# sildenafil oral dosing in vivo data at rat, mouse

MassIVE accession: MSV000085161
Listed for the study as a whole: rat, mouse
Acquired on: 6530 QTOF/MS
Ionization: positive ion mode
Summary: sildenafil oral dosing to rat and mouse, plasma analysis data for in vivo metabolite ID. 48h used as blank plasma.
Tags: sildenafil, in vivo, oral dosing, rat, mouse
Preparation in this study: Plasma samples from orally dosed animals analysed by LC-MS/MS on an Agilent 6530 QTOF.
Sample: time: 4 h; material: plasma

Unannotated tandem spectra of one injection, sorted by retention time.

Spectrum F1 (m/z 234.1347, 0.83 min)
102.9949 441
103.0326 121
106.0566 207
108.0772 144
116.9717 208
116.9952 255
117.9740 128
118.9133 308
121.9889 116
131.0712 402
133.0976 247
134.8939 999
152.9034 155
155.8639 115
158.0979 236
159.0986 120
181.0732 119
190.8412 291

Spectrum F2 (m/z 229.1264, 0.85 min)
100.9321 999
102.9474 176
103.0532 134
104.9552 171
105.0739 108
107.0777 135
107.9322 239
109.0640 450
120.0774 180
120.1031 115
128.0585 173
134.8903 155
135.0701 136
138.9210 137
145.0816 169
147.0060 116
151.0594 155
184.0336 99

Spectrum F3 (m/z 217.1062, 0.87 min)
107.0517 409
113.9689 595
118.0537 232
118.0840 779
118.1314 218
118.9196 494
120.0874 481
121.0873 341
125.0691 471
126.9917 506
127.0414 254
142.9491 999
145.0798 431
152.8542 460
157.9713 225
160.1076 300
171.0649 383
174.1505 270

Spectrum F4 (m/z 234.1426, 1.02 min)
100.9638 614
102.0334 440
102.9931 688
105.0405 353
114.9672 286
114.9855 218
116.9320 218
117.0560 371
118.9153 243
119.0210 395
121.0871 497
122.0978 449
134.8965 999
135.1011 249
160.1184 346
161.1135 552
170.9240 291
172.1033 539

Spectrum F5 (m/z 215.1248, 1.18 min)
107.0807 896
109.0603 399
109.1046 659
109.9697 562
116.0434 999
118.9145 323
121.0829 441
122.9462 804
123.0695 878
131.0682 345
133.0811 451
135.0533 446
138.9597 847
140.0728 393
143.0704 602
154.9772 357
172.8574 332
184.0975 294

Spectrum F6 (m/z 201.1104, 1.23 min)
100.9343 251
102.0390 517
108.1469 228
110.1094 352
114.0959 596
118.0906 230
123.0825 324
128.0479 284
130.0315 265
131.0716 359
139.8588 369
142.0413 283
144.0889 329
145.0318 890
145.0922 447
154.0639 999
158.0872 509
158.1230 238

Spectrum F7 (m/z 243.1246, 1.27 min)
100.9289 710
105.0677 568
107.0874 659
109.0629 791
109.9656 334
112.9644 289
114.9821 418
115.0582 360
116.0592 480
120.9093 550
120.9558 659
121.0996 999
130.0712 277
137.0894 432
144.9228 303
145.0904 482
148.1066 325
153.0595 343

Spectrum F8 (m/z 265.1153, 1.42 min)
102.9380 45
108.9583 94
109.0686 58
110.0717 117
110.9613 47
112.1101 67
113.0283 420
113.9626 54
120.9738 55
122.0707 999
123.0742 222
124.9710 48
126.0367 114
144.0450 420
145.0500 52
146.0452 49
172.8621 40
242.0564 41

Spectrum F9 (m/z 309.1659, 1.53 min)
106.9637 605
110.0671 530
112.0465 443
115.0335 316
128.0712 999
130.0938 684
131.0785 501
133.0647 356
140.0779 239
157.1308 289
161.0698 312
163.0511 316
168.1140 621
205.1302 270
211.1240 633
212.0738 368
222.9024 276
287.7553 532

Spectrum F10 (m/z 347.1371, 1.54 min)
104.1011 249
104.1249 269
111.9870 329
112.0806 328
116.0713 554
118.9913 397
123.9933 258
126.9871 238
138.0016 217
152.0863 202
164.9207 999
183.1148 418
191.0860 279
198.9684 291
209.0505 287
214.0675 243
277.8665 315
345.1679 344

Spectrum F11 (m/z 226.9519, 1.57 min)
110.0733 999
110.1495 80
111.0737 335
111.1152 106
128.8592 79
165.0482 76
169.0508 79
185.1837 147
195.9038 93
205.8905 76
211.1315 93

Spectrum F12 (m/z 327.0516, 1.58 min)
100.9346 61
104.9856 104
123.0432 49
130.0262 64
134.0206 169
134.0554 49
164.9269 297
166.9654 48
173.0285 150
174.0342 73
180.8849 99
186.9088 137
191.0766 999
191.1990 49
192.0341 80
192.0781 72
200.0253 57
202.8798 97

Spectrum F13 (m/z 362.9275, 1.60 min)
104.9881 120
112.8968 120
119.9993 330
132.0111 100
134.0115 171
140.0620 202
142.9617 140
159.0505 332
164.9244 999
169.9847 423
177.0576 372
182.9026 102
186.9118 509
191.0378 711
191.0714 571
191.1323 97
197.9556 111
202.8914 166

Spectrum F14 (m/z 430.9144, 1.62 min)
104.1020 187
112.8964 343
116.9993 185
120.0027 418
134.0148 449
140.0685 150
159.0440 145
164.0268 154
164.9291 999
169.9864 408
173.0279 406
176.0304 208
177.0625 205
180.8924 162
186.9106 718
191.0372 955
191.0729 670
202.8820 199

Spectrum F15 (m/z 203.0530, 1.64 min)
102.0212 204
112.1117 999
152.9827 195
163.9762 197
164.1823 221
193.8818 221

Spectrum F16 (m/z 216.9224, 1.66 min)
100.9345 283
104.1055 999
112.9556 159
120.0164 343
141.9988 203
146.9020 159
150.9982 161
154.0605 158
173.8476 178
192.1810 153
209.0339 160

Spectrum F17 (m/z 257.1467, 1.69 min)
101.9879 12
104.1065 469
107.9155 12
108.0543 22
112.9615 112
113.0748 15
117.9801 15
118.0797 39
126.0707 34
138.9660 15
139.0065 15
140.0679 999
140.1595 37
141.0684 135
141.0966 45
141.1754 14
158.9596 14
164.9237 64

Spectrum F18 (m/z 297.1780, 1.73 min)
102.0559 60
112.1092 82
112.9583 170
120.0012 139
136.0587 51
136.1082 68
140.0669 349
140.1013 117
140.1482 61
143.1165 395
143.1565 105
155.9621 49
158.1163 872
159.0793 52
180.0956 999
180.1583 114
181.0978 188
181.1581 47

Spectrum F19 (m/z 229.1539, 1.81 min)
100.0148 47
112.0486 201
113.0564 51
114.0550 313
114.0885 128
115.0907 64
116.0641 104
118.0872 999
119.0863 100
126.0931 51
142.0855 786
143.0919 289
144.0932 91
144.1363 45
158.1126 385
158.1954 45
168.0641 89
168.1086 55

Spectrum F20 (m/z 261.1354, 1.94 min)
103.0527 325
104.1063 559
104.1356 200
107.0882 168
116.0582 319
117.0722 143
118.0785 999
120.0815 171
130.0627 205
132.0734 512
144.0943 394
145.0246 137
152.1019 165
164.1203 170
164.9343 168
170.0700 146
170.1183 124
245.0204 139

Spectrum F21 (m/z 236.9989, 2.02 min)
103.0532 317
106.0277 192
115.0520 191
117.0595 591
118.0613 179
119.0953 217
120.0781 999
130.0693 159
131.0717 285
134.0430 204
163.1155 167
166.0699 585
171.0811 204
189.1314 247
212.1803 412
221.0830 211
224.1276 376
234.0733 176

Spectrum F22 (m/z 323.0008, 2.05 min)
103.0005 374
105.0101 664
107.0653 433
112.1064 536
114.9472 340
119.9938 327
123.0505 500
123.0740 578
136.0739 340
136.9241 331
142.9416 999
146.9192 600
147.0276 526
155.0016 777
162.8775 457
164.9278 846
194.1106 388
195.9693 449

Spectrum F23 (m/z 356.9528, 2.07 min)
103.0511 228
112.0468 490
112.9614 220
114.0855 282
118.0881 265
128.9920 312
132.0809 299
132.9767 255
136.9295 575
137.0641 260
140.0655 752
148.9543 246
154.9716 313
164.9201 999
166.1276 178
174.9958 196
177.9156 282
213.0830 209

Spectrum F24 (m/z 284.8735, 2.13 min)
103.9611 275
108.0512 194
112.0476 324
113.9587 651
118.0807 999
118.9218 221
120.0820 235
122.0977 402
127.0466 270
129.0156 225
131.0709 320
136.0451 200
140.9583 384
164.9224 506
164.9600 185
167.1095 193
177.0943 271
206.0609 262

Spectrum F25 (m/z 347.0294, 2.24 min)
106.9613 512
112.0720 325
115.0512 404
117.0552 410
118.0809 999
118.9418 297
128.9646 343
130.0632 419
131.0751 299
136.9259 415
146.0618 900
169.0329 438
171.1139 520
184.9784 329
185.0093 329
197.0371 262
256.0888 372
273.1157 421

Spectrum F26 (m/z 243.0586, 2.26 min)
105.0714 148
112.0552 211
115.0518 190
116.0612 55
117.0667 113
118.0664 999
120.9113 58
121.0249 59
123.0781 87
127.0562 69
130.0621 102
132.0809 90
142.0663 131
143.0688 226
144.0793 82
146.0585 137
170.0569 81
183.0542 62

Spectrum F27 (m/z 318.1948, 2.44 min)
106.0103 409
108.0831 808
109.1015 585
115.0268 456
118.9156 417
120.0818 650
123.0583 999
139.8817 443
152.9122 600
155.0404 507
158.9105 841
159.0885 648
161.1055 772
169.0051 401
180.8664 756
192.9823 479
201.0902 435
212.8498 587

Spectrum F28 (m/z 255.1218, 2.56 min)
100.9891 395
101.0180 402
104.9554 518
106.0725 498
109.0603 999
113.9574 365
117.0301 741
118.9168 401
118.9925 454
122.0300 469
126.0567 441
127.0257 877
132.9328 677
143.9720 495
152.0494 435
159.0781 792
164.0349 690
168.9520 368

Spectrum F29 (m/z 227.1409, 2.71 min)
100.9392 383
105.0727 221
107.0653 106
110.0682 198
112.0506 999
112.0991 153
118.9291 81
120.0222 76
122.0671 109
123.0794 243
125.0651 224
134.8896 327
140.0434 80
142.0379 134
152.8997 122
188.0773 88
200.0890 96
201.0519 85

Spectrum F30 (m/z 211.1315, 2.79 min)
101.9636 640
103.0500 489
108.0046 536
109.0601 947
110.0216 470
115.0535 438
116.0441 488
120.0766 851
123.0819 583
127.0477 890
130.0645 999
131.9284 458
131.9525 523
133.8914 536
134.8914 860
141.0508 786
147.0647 536
184.0223 845
